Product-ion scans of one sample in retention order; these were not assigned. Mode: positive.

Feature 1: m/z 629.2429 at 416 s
mass | INTENSITY
265.171 | 0.81
283.265 | 0.97
295.136 | 0.81
298.174 | 0.75
309.281 | 0.81
338.113 | 0.94
349.241 | 1.00
385.233 | 0.84
408.186 | 0.81
556.894 | 0.84

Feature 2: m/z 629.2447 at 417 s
mass | INTENSITY
117.096 | 0.79
163.074 | 1.00
185.129 | 0.68
210.126 | 0.85
261.111 | 0.88
330.200 | 0.71
347.206 | 0.91
366.901 | 0.79
409.128 | 1.00
527.230 | 0.82

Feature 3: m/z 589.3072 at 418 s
mass | INTENSITY
142.940 | 0.12
282.127 | 0.07
334.252 | 0.08
398.301 | 0.07
469.346 | 0.12
510.435 | 0.13
546.365 | 0.11
551.365 | 0.07
569.366 | 0.08
589.301 | 1.00

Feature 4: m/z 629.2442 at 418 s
mass | INTENSITY
133.085 | 0.08
185.056 | 0.08
197.151 | 0.09
209.116 | 0.08
232.182 | 0.09
246.052 | 0.08
273.701 | 0.09
289.173 | 0.09
431.255 | 0.09
629.239 | 1.00

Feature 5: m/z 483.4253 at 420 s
mass | INTENSITY
133.085 | 0.23
177.112 | 0.20
221.132 | 0.07
271.263 | 0.10
283.175 | 0.51
284.183 | 0.10
315.286 | 0.06
360.324 | 0.06
465.379 | 1.00
466.383 | 0.28

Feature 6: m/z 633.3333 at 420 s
mass | INTENSITY
133.083 | 0.10
177.111 | 0.07
513.377 | 0.09
623.444 | 0.07
625.417 | 0.07
630.231 | 0.15
631.238 | 0.10
631.375 | 0.07
631.450 | 0.10
633.327 | 1.00

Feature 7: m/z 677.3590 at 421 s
mass | INTENSITY
176.107 | 0.05
177.114 | 0.06
265.103 | 0.07
337.106 | 0.21
365.137 | 0.36
366.138 | 0.06
557.401 | 0.17
558.407 | 0.09
675.459 | 0.06
677.350 | 1.00

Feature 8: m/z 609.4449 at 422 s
mass | INTENSITY
85.110 | 0.11
133.087 | 0.38
239.241 | 0.09
526.428 | 0.11
531.387 | 1.00
532.385 | 0.14
600.928 | 0.19
601.425 | 0.22
601.806 | 0.10
606.150 | 0.09

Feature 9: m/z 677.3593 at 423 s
mass | INTENSITY
142.939 | 0.07
239.084 | 0.05
243.123 | 0.08
265.094 | 0.06
337.100 | 0.17
365.136 | 0.29
366.140 | 0.13
557.401 | 0.21
558.409 | 0.05
677.352 | 1.00

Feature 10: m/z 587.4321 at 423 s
mass | INTENSITY
133.086 | 0.18
177.118 | 0.18
243.143 | 0.06
311.252 | 0.07
488.178 | 0.06
578.910 | 0.18
579.415 | 0.12
579.914 | 0.06
585.332 | 0.09
587.425 | 1.00

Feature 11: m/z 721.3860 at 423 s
mass | INTENSITY
124.082 | 0.07
207.022 | 0.07
309.918 | 0.08
365.152 | 0.07
529.007 | 0.07
601.433 | 0.35
602.431 | 0.17
619.437 | 0.08
621.454 | 0.08
721.377 | 1.00

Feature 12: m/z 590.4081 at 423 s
mass | INTENSITY
263.138 | 0.12
337.100 | 0.22
578.912 | 0.43
579.423 | 0.23
579.919 | 0.18
587.377 | 0.15
587.426 | 0.59
587.926 | 1.00
588.428 | 0.39
590.403 | 0.57

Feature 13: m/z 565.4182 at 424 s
mass | INTENSITY
133.087 | 0.13
365.128 | 0.07
377.212 | 0.06
516.852 | 0.08
556.896 | 0.19
557.398 | 0.24
557.902 | 0.12
559.380 | 0.11
560.023 | 0.06
565.410 | 1.00

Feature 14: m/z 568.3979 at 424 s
mass | INTENSITY
133.088 | 0.16
144.080 | 0.15
177.112 | 0.19
556.893 | 0.24
557.401 | 0.32
559.377 | 0.15
565.410 | 0.50
565.912 | 1.00
566.414 | 0.60
568.391 | 0.92

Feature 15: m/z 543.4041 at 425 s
mass | INTENSITY
133.087 | 0.10
177.113 | 0.04
349.775 | 0.04
494.843 | 0.05
534.880 | 0.39
535.387 | 0.27
535.883 | 0.07
537.364 | 0.05
537.861 | 0.04
543.398 | 1.00

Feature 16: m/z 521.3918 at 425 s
mass | INTENSITY
115.077 | 0.08
199.125 | 0.10
470.355 | 0.09
483.849 | 0.16
512.870 | 0.73
513.374 | 0.38
513.875 | 0.21
515.346 | 0.15
515.853 | 0.12
521.387 | 1.00

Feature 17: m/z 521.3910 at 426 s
mass | INTENSITY
133.085 | 0.09
221.137 | 0.05
414.763 | 0.07
504.860 | 0.06
512.871 | 0.48
513.373 | 0.27
513.872 | 0.09
515.349 | 0.22
515.846 | 0.08
521.385 | 1.00

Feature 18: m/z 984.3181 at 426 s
mass | INTENSITY
105.033 | 0.54
201.058 | 0.09
231.065 | 0.16
475.138 | 1.00
476.142 | 0.28
477.144 | 0.07
980.710 | 0.14
981.715 | 0.16
982.453 | 0.11
982.722 | 0.08

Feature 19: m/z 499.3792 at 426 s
mass | INTENSITY
102.070 | 0.11
133.086 | 0.10
392.750 | 0.14
468.852 | 0.10
490.857 | 1.00
491.362 | 0.44
491.856 | 0.21
493.339 | 0.13
493.840 | 0.10
494.344 | 0.20

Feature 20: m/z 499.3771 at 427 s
mass | INTENSITY
133.086 | 0.08
421.190 | 0.07
490.858 | 0.83
491.360 | 0.67
491.862 | 0.20
493.337 | 0.41
493.839 | 0.18
497.291 | 0.07
497.353 | 0.07
499.371 | 1.00

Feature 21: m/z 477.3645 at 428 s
mass | INTENSITY
102.067 | 0.09
133.086 | 0.07
177.114 | 0.07
370.734 | 0.07
468.844 | 1.00
469.346 | 0.43
469.843 | 0.16
471.325 | 0.44
471.823 | 0.18
477.359 | 0.71

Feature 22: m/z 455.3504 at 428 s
mass | INTENSITY
133.087 | 0.20
340.210 | 0.14
348.725 | 0.16
351.197 | 0.30
446.833 | 1.00
447.332 | 0.57
447.830 | 0.29
449.310 | 0.77
449.810 | 0.27
455.348 | 0.73

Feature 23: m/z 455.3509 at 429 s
mass | INTENSITY
221.139 | 0.15
340.212 | 0.14
438.320 | 0.13
446.833 | 1.00
447.334 | 0.56
447.832 | 0.13
449.309 | 0.76
449.812 | 0.41
450.314 | 0.23
455.346 | 0.54

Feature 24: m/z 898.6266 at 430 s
mass | INTENSITY
129.086 | 0.12
137.092 | 0.11
210.911 | 0.10
502.230 | 0.10
547.355 | 0.12
751.859 | 0.11
877.624 | 0.11
894.655 | 0.24
895.681 | 0.17
898.617 | 1.00

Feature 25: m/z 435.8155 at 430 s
mass | INTENSITY
133.084 | 0.16
210.121 | 0.18
318.190 | 0.15
329.189 | 0.30
424.820 | 0.42
425.320 | 0.27
425.814 | 0.15
427.297 | 1.00
427.799 | 0.70
435.810 | 0.73

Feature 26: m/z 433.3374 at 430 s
mass | INTENSITY
318.194 | 0.24
330.241 | 0.13
354.150 | 0.10
416.302 | 0.10
417.334 | 0.14
424.819 | 0.43
425.319 | 0.26
427.297 | 1.00
427.794 | 0.30
433.333 | 0.13

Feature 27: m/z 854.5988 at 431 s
mass | INTENSITY
99.056 | 0.05
133.088 | 0.05
137.036 | 0.05
221.140 | 0.06
265.161 | 0.06
409.131 | 0.05
700.408 | 0.06
850.632 | 0.15
851.640 | 0.10
854.591 | 1.00

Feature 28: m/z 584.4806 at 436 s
mass | INTENSITY
105.069 | 0.07
133.086 | 0.09
241.244 | 0.07
283.263 | 0.12
285.277 | 0.09
329.307 | 0.07
371.232 | 0.14
567.444 | 0.49
568.451 | 0.23
584.473 | 1.00

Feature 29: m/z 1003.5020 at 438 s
mass | INTENSITY
101.057 | 0.50
129.072 | 0.44
129.088 | 1.00
143.085 | 0.44
329.691 | 0.52
383.220 | 0.71
661.286 | 0.79
662.278 | 0.60
703.297 | 0.56
877.423 | 0.50

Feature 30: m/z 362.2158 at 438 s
mass | INTENSITY
105.034 | 0.21
163.075 | 1.00
164.077 | 0.26
176.062 | 0.14
203.074 | 0.22
204.081 | 0.12
232.076 | 0.40
233.078 | 0.13
243.098 | 0.13
250.088 | 0.44

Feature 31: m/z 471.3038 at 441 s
mass | INTENSITY
133.090 | 0.08
177.110 | 0.08
195.124 | 0.25
207.177 | 0.09
329.315 | 0.09
391.342 | 1.00
392.342 | 0.30
409.192 | 0.12
427.199 | 0.09
469.336 | 0.11

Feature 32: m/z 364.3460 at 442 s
mass | INTENSITY
130.018 | 0.22
133.087 | 0.28
151.098 | 0.94
155.179 | 0.20
162.903 | 0.19
232.075 | 0.18
243.097 | 0.18
345.818 | 0.19
347.315 | 1.00
348.320 | 0.45

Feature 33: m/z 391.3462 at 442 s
mass | INTENSITY
133.086 | 0.24
151.091 | 0.14
177.111 | 0.18
195.122 | 0.67
295.259 | 0.23
349.053 | 0.13
350.068 | 0.19
388.395 | 0.81
389.398 | 1.00
391.342 | 0.29

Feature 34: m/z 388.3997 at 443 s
mass | INTENSITY
91.055 | 0.37
92.063 | 0.45
117.090 | 0.36
133.085 | 1.00
139.148 | 0.39
177.112 | 0.66
195.122 | 0.71
211.237 | 0.45
296.331 | 0.45
373.269 | 0.39

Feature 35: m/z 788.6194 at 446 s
mass | INTENSITY
115.112 | 0.09
117.090 | 0.09
129.057 | 0.09
173.154 | 0.33
231.194 | 0.12
365.133 | 0.11
748.961 | 0.10
771.546 | 0.09
772.609 | 0.09
788.609 | 1.00

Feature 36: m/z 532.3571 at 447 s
mass | INTENSITY
239.149 | 0.10
309.280 | 0.36
310.280 | 0.17
435.367 | 1.00
436.368 | 0.31
437.374 | 0.13
452.396 | 0.57
453.395 | 0.11
525.328 | 0.08
525.834 | 0.08

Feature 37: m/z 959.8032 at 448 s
mass | INTENSITY
96.089 | 0.63
310.202 | 0.65
321.238 | 0.86
323.255 | 0.88
659.525 | 1.00
956.226 | 0.60
956.670 | 0.88
957.203 | 0.88
957.672 | 0.65
958.201 | 0.91

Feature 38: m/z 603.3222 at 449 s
mass | INTENSITY
142.935 | 0.08
237.075 | 0.09
239.083 | 0.10
291.222 | 0.09
309.292 | 0.12
340.710 | 0.09
347.043 | 0.08
483.368 | 0.12
511.383 | 0.09
603.316 | 1.00

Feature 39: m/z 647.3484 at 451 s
mass | INTENSITY
133.081 | 0.05
142.937 | 0.05
239.085 | 0.07
283.113 | 0.05
287.139 | 0.04
337.107 | 0.10
527.389 | 0.12
544.395 | 0.04
567.398 | 0.05
647.341 | 1.00

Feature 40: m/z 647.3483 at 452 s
mass | INTENSITY
133.083 | 0.05
142.940 | 0.06
239.087 | 0.04
301.219 | 0.05
337.103 | 0.13
338.104 | 0.04
513.376 | 0.04
527.392 | 0.12
567.444 | 0.07
647.340 | 1.00

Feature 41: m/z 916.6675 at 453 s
mass | INTENSITY
309.279 | 0.46
310.285 | 0.13
431.955 | 0.08
433.940 | 0.11
453.945 | 0.08
565.964 | 0.10
677.979 | 0.24
769.990 | 0.07
789.988 | 0.11
916.654 | 1.00

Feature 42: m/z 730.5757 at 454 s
mass | INTENSITY
149.963 | 0.10
184.073 | 0.11
309.128 | 0.12
481.363 | 0.09
543.383 | 0.11
615.447 | 0.20
633.455 | 1.00
634.463 | 0.45
635.449 | 0.12
713.547 | 0.11

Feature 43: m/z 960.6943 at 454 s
mass | INTENSITY
243.172 | 0.14
284.703 | 0.14
309.276 | 1.00
310.281 | 0.16
659.519 | 0.16
660.529 | 0.20
661.526 | 0.19
957.196 | 0.20
957.703 | 0.31
960.683 | 0.48

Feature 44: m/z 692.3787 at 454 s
mass | INTENSITY
239.084 | 0.16
365.139 | 0.29
366.139 | 0.12
571.421 | 0.74
572.421 | 0.26
680.991 | 0.16
689.495 | 0.39
689.988 | 0.22
690.495 | 0.27
692.370 | 1.00

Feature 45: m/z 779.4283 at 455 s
mass | INTENSITY
365.129 | 0.04
415.214 | 0.04
437.299 | 0.04
659.471 | 0.20
660.476 | 0.14
678.473 | 0.09
679.486 | 0.11
691.373 | 0.04
699.514 | 0.06
779.422 | 1.00

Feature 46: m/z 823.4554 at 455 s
mass | INTENSITY
239.083 | 0.11
703.496 | 0.59
704.495 | 0.10
705.494 | 0.13
722.509 | 0.10
723.514 | 0.20
724.517 | 0.12
735.394 | 0.10
811.554 | 0.10
823.445 | 1.00

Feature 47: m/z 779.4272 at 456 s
mass | INTENSITY
265.103 | 0.06
331.173 | 0.04
615.441 | 0.05
659.470 | 0.23
660.471 | 0.13
661.469 | 0.04
678.475 | 0.06
679.478 | 0.05
699.518 | 0.04
779.419 | 1.00

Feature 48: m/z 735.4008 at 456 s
mass | INTENSITY
195.068 | 0.08
283.114 | 0.07
287.141 | 0.07
615.444 | 0.33
616.444 | 0.11
633.461 | 0.08
634.467 | 0.08
635.461 | 0.08
655.499 | 0.09
735.395 | 1.00

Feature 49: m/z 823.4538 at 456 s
mass | INTENSITY
309.279 | 0.18
523.261 | 0.05
703.498 | 0.27
704.499 | 0.09
721.495 | 0.08
722.507 | 0.11
723.504 | 0.07
735.407 | 0.07
743.539 | 0.06
823.444 | 1.00

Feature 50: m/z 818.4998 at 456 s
mass | INTENSITY
185.105 | 0.08
251.079 | 0.08
479.232 | 0.08
563.821 | 0.09
672.185 | 0.08
703.500 | 0.16
718.544 | 0.10
721.507 | 1.00
722.509 | 0.58
723.504 | 0.12

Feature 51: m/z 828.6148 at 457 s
mass | INTENSITY
133.087 | 0.07
173.157 | 0.12
177.110 | 0.07
231.198 | 0.07
309.277 | 0.52
310.283 | 0.06
705.503 | 0.05
812.603 | 0.07
825.448 | 0.05
828.604 | 1.00

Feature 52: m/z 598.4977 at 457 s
mass | INTENSITY
177.111 | 0.12
330.804 | 0.06
343.320 | 0.06
345.327 | 0.06
349.232 | 0.06
372.229 | 0.09
581.463 | 0.25
582.467 | 0.06
583.478 | 0.08
598.489 | 1.00

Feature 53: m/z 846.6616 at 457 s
mass | INTENSITY
127.038 | 0.07
173.151 | 0.18
174.157 | 0.07
231.193 | 0.12
331.214 | 0.09
352.214 | 0.07
721.506 | 0.07
740.508 | 0.07
766.536 | 0.11
846.650 | 1.00

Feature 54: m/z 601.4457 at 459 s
mass | INTENSITY
133.087 | 0.16
141.116 | 0.10
261.105 | 0.10
365.132 | 0.19
520.185 | 0.12
592.927 | 0.32
593.431 | 0.16
598.480 | 0.22
599.502 | 0.14
601.442 | 1.00

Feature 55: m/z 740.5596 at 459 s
mass | INTENSITY
95.084 | 0.10
109.066 | 0.09
123.114 | 0.09
263.200 | 0.10
309.280 | 1.00
310.278 | 0.23
441.218 | 0.14
723.514 | 0.25
724.542 | 0.09
740.549 | 0.79

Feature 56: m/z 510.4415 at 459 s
mass | INTENSITY
133.088 | 0.35
177.114 | 0.21
221.134 | 0.16
283.174 | 0.28
284.179 | 0.13
299.297 | 0.15
421.786 | 0.10
493.408 | 1.00
494.411 | 0.31
495.408 | 0.11

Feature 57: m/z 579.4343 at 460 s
mass | INTENSITY
102.071 | 0.07
199.093 | 0.07
229.180 | 0.10
377.208 | 0.07
441.219 | 0.07
517.212 | 0.08
570.911 | 0.09
571.411 | 0.12
571.913 | 0.08
579.429 | 1.00

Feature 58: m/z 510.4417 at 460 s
mass | INTENSITY
133.087 | 0.21
177.111 | 0.10
221.140 | 0.21
283.174 | 0.33
299.288 | 0.13
343.311 | 0.11
449.788 | 0.11
493.408 | 1.00
494.409 | 0.27
510.437 | 0.34

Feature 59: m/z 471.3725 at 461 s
mass | INTENSITY
107.086 | 0.08
135.118 | 0.07
137.127 | 0.07
155.097 | 0.10
262.017 | 0.07
284.190 | 0.10
360.237 | 0.07
425.338 | 0.08
453.337 | 0.12
471.367 | 1.00

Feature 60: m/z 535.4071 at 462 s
mass | INTENSITY
133.085 | 0.07
141.163 | 0.03
526.559 | 0.04
526.887 | 0.32
527.390 | 0.25
527.885 | 0.12
528.392 | 0.04
529.359 | 0.15
530.365 | 0.04
535.402 | 1.00

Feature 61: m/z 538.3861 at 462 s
mass | INTENSITY
133.084 | 0.12
333.187 | 0.12
526.885 | 0.34
527.395 | 0.29
527.896 | 0.19
529.361 | 0.25
530.373 | 0.16
535.399 | 1.00
535.902 | 0.72
536.404 | 0.39

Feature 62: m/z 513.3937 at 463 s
mass | INTENSITY
133.086 | 0.07
392.753 | 0.07
395.226 | 0.07
504.875 | 0.69
505.376 | 0.48
505.873 | 0.15
506.378 | 0.10
507.349 | 0.18
507.857 | 0.12
513.388 | 1.00

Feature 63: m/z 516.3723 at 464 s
mass | INTENSITY
504.874 | 0.66
505.376 | 0.46
505.879 | 0.23
507.352 | 0.34
507.853 | 0.39
508.350 | 0.38
513.386 | 0.51
513.892 | 0.90
514.392 | 0.31
516.369 | 1.00

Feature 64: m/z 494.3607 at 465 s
mass | INTENSITY
133.085 | 0.31
482.862 | 1.00
483.362 | 0.74
483.862 | 0.41
485.339 | 0.97
485.840 | 0.42
491.373 | 0.63
491.873 | 0.77
492.372 | 0.27
494.355 | 0.76

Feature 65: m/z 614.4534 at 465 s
mass | INTENSITY
133.085 | 0.12
273.181 | 0.08
289.903 | 0.07
337.107 | 0.08
339.294 | 0.09
605.933 | 0.11
606.444 | 0.08
606.939 | 0.07
612.461 | 0.12
614.446 | 1.00

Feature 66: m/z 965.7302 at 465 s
mass | INTENSITY
117.092 | 0.21
173.151 | 0.18
185.116 | 0.18
193.157 | 0.18
221.137 | 0.20
447.200 | 0.20
947.694 | 0.35
961.789 | 1.00
962.794 | 0.52
963.815 | 0.23

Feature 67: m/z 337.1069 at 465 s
mass | INTENSITY
119.021 | 0.03
130.997 | 0.04
151.099 | 0.05
163.991 | 0.04
172.101 | 0.04
254.851 | 0.04
319.035 | 0.04
335.223 | 0.04
337.104 | 1.00

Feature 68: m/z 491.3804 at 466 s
mass | INTENSITY
102.075 | 0.10
199.133 | 0.10
362.251 | 0.16
481.263 | 0.10
482.860 | 1.00
483.361 | 0.70
483.865 | 0.19
485.338 | 0.54
485.841 | 0.21
486.337 | 0.12

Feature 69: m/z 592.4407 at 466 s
mass | INTENSITY
134.092 | 0.06
175.100 | 0.06
336.239 | 0.07
508.885 | 0.07
570.944 | 0.08
583.914 | 0.13
584.418 | 0.18
584.917 | 0.12
586.380 | 0.13
592.436 | 1.00

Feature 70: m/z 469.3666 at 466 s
mass | INTENSITY
133.085 | 0.13
340.219 | 0.16
351.202 | 0.15
460.848 | 1.00
461.353 | 0.78
461.850 | 0.35
463.327 | 0.63
463.827 | 0.31
464.342 | 0.20
469.362 | 0.40

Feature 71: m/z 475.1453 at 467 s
mass | INTENSITY
105.034 | 1.00
106.039 | 0.10
109.029 | 0.15
201.054 | 0.20
231.066 | 0.22
300.733 | 0.05
309.282 | 0.09
438.260 | 0.05
441.337 | 0.06
472.311 | 0.06

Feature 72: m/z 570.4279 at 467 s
mass | INTENSITY
102.066 | 0.08
133.088 | 0.13
437.279 | 0.08
544.878 | 0.07
561.900 | 0.09
562.413 | 0.10
564.373 | 0.08
564.885 | 0.07
568.439 | 0.14
570.423 | 1.00

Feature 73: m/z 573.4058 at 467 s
mass | INTENSITY
105.034 | 0.25
133.086 | 0.23
561.909 | 0.27
562.408 | 0.89
562.917 | 0.23
565.392 | 0.18
570.423 | 1.00
570.920 | 0.80
571.427 | 0.66
573.400 | 0.78

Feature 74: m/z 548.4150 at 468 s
mass | INTENSITY
133.086 | 0.12
177.116 | 0.06
265.168 | 0.06
337.108 | 0.05
539.895 | 0.50
540.400 | 0.23
540.893 | 0.12
542.370 | 0.11
542.885 | 0.06
548.411 | 1.00

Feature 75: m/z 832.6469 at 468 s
mass | INTENSITY
135.086 | 0.30
213.096 | 0.25
233.179 | 0.24
263.151 | 0.23
265.132 | 0.31
296.196 | 0.24
313.306 | 0.26
615.393 | 0.23
815.609 | 1.00
816.614 | 0.36

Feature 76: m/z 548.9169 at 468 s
mass | INTENSITY
195.125 | 0.15
221.139 | 0.17
414.769 | 0.12
539.894 | 1.00
540.395 | 0.26
540.901 | 0.21
541.403 | 0.17
542.374 | 0.20
542.874 | 0.11
543.378 | 0.11

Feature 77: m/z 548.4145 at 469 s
mass | INTENSITY
177.114 | 0.09
471.382 | 0.08
525.294 | 0.08
532.420 | 0.06
539.892 | 0.50
540.393 | 0.40
540.900 | 0.12
542.365 | 0.15
542.878 | 0.07
548.408 | 1.00

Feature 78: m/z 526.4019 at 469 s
mass | INTENSITY
102.067 | 0.16
254.148 | 0.11
517.881 | 0.82
518.384 | 0.53
520.358 | 0.27
521.357 | 0.12
523.366 | 0.12
524.364 | 0.22
524.415 | 0.14
526.396 | 1.00

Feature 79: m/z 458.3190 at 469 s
mass | INTENSITY
113.015 | 0.07
151.096 | 0.28
152.103 | 0.07
157.019 | 0.07
270.134 | 0.08
299.289 | 0.07
361.331 | 1.00
362.336 | 0.19
443.369 | 0.07
455.185 | 0.10

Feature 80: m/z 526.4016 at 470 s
mass | INTENSITY
133.086 | 0.18
177.113 | 0.15
384.237 | 0.10
517.882 | 0.69
518.384 | 0.42
518.889 | 0.15
520.357 | 0.20
520.857 | 0.16
524.413 | 0.11
526.394 | 1.00

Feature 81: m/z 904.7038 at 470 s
mass | INTENSITY
115.113 | 0.11
173.152 | 0.12
257.123 | 0.06
303.010 | 0.06
405.323 | 0.08
464.274 | 0.06
823.577 | 0.06
868.846 | 0.06
887.660 | 0.09
904.691 | 1.00

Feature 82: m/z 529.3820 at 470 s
mass | INTENSITY
221.142 | 0.17
392.752 | 0.13
517.883 | 0.27
518.383 | 0.41
518.885 | 0.30
520.357 | 0.21
521.359 | 0.14
526.391 | 1.00
526.897 | 0.68
527.397 | 0.17

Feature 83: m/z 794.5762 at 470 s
mass | INTENSITY
127.148 | 0.04
177.109 | 0.08
212.108 | 0.04
221.137 | 0.04
303.221 | 0.04
383.323 | 0.04
485.244 | 0.07
790.616 | 0.18
791.612 | 0.06
794.570 | 1.00

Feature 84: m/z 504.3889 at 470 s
mass | INTENSITY
133.085 | 0.19
177.115 | 0.26
349.179 | 0.17
427.343 | 0.25
495.869 | 1.00
496.370 | 1.00
496.872 | 0.49
497.366 | 0.25
498.346 | 0.67
498.842 | 0.32

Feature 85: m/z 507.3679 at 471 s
mass | INTENSITY
177.109 | 0.23
495.869 | 1.00
496.372 | 0.67
496.875 | 0.35
497.373 | 0.28
498.345 | 0.54
498.842 | 0.38
504.383 | 0.77
504.882 | 0.52
505.382 | 0.34

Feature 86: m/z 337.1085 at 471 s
mass | INTENSITY
105.034 | 0.86
335.123 | 1.00
335.227 | 0.62

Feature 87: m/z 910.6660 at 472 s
mass | INTENSITY
135.086 | 0.30
173.153 | 0.41
273.168 | 0.30
375.758 | 0.32
615.821 | 0.33
749.536 | 0.51
884.504 | 0.38
906.712 | 1.00
907.646 | 0.46
907.693 | 0.44

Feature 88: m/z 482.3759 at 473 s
mass | INTENSITY
111.114 | 0.17
133.086 | 0.27
349.228 | 0.15
473.853 | 1.00
474.361 | 0.38
474.858 | 0.16
475.355 | 0.17
476.329 | 0.57
476.832 | 0.31
482.369 | 0.69

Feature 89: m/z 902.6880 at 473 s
mass | INTENSITY
133.084 | 0.04
173.156 | 0.06
231.202 | 0.03
232.203 | 0.04
339.332 | 0.03
383.353 | 0.05
885.645 | 0.07
886.653 | 0.06
887.668 | 0.04
902.679 | 1.00

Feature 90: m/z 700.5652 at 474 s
mass | INTENSITY
118.093 | 0.05
177.114 | 0.07
313.310 | 0.05
337.104 | 0.06
338.103 | 0.05
353.212 | 0.07
489.444 | 0.04
683.533 | 0.20
684.536 | 0.07
700.560 | 1.00

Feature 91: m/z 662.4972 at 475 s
mass | INTENSITY
127.045 | 0.05
174.157 | 0.05
231.189 | 0.05
337.105 | 0.11
358.281 | 0.05
490.941 | 0.05
641.489 | 0.07
658.533 | 0.06
659.542 | 0.14
662.492 | 1.00

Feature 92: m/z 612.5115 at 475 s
mass | INTENSITY
133.088 | 0.11
155.177 | 0.06
283.181 | 0.05
313.308 | 0.09
357.336 | 0.05
371.229 | 0.12
595.480 | 0.65
596.477 | 0.14
597.487 | 0.08
612.503 | 1.00

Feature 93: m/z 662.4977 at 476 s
mass | INTENSITY
135.093 | 0.60
233.174 | 0.60
299.153 | 0.55
337.107 | 1.00
337.148 | 0.55
338.108 | 0.90
369.320 | 0.55
399.910 | 0.55
658.518 | 0.69
659.537 | 0.52

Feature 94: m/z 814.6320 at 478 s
mass | INTENSITY
162.117 | 0.05
195.154 | 0.06
220.845 | 0.05
461.291 | 0.05
789.067 | 0.05
797.596 | 0.13
798.595 | 0.11
799.618 | 0.06
813.095 | 0.05
814.624 | 1.00

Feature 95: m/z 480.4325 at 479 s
mass | INTENSITY
109.097 | 0.14
133.086 | 0.23
141.115 | 0.13
239.151 | 0.61
240.160 | 0.13
323.243 | 0.12
435.372 | 0.16
463.398 | 1.00
464.404 | 0.35
465.404 | 0.22

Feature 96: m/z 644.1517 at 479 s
mass | INTENSITY
115.110 | 0.17
173.151 | 0.19
365.130 | 0.21
427.337 | 0.17
636.816 | 0.33
638.453 | 0.22
638.792 | 0.27
639.469 | 0.23
642.491 | 0.63
644.144 | 1.00

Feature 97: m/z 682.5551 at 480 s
mass | INTENSITY
133.088 | 0.09
177.112 | 0.10
227.198 | 0.05
337.103 | 0.11
365.137 | 0.11
366.138 | 0.06
665.520 | 0.32
666.520 | 0.18
667.523 | 0.08
682.546 | 1.00

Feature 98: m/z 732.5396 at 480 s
mass | INTENSITY
129.099 | 0.38
173.152 | 0.65
174.159 | 0.31
176.130 | 0.42
320.885 | 0.38
549.487 | 0.37
644.734 | 0.43
711.561 | 0.32
729.469 | 0.57
732.529 | 1.00

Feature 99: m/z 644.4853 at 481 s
mass | INTENSITY
117.089 | 0.28
173.152 | 0.44
272.198 | 0.34
289.242 | 0.35
637.147 | 0.54
637.482 | 0.71
638.148 | 0.30
639.132 | 0.39
642.495 | 0.78
642.825 | 1.00

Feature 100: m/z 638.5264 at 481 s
mass | INTENSITY
173.151 | 0.35
175.134 | 0.18
177.112 | 0.29
214.156 | 0.27
231.195 | 0.20
233.176 | 0.53
269.720 | 0.24
621.494 | 0.58
622.495 | 0.40
638.521 | 1.00

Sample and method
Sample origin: Homo sapiens
Instrument: maXis
Study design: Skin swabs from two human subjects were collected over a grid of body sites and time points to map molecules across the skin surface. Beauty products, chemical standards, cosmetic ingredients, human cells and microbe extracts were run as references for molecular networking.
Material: skin swab
Study: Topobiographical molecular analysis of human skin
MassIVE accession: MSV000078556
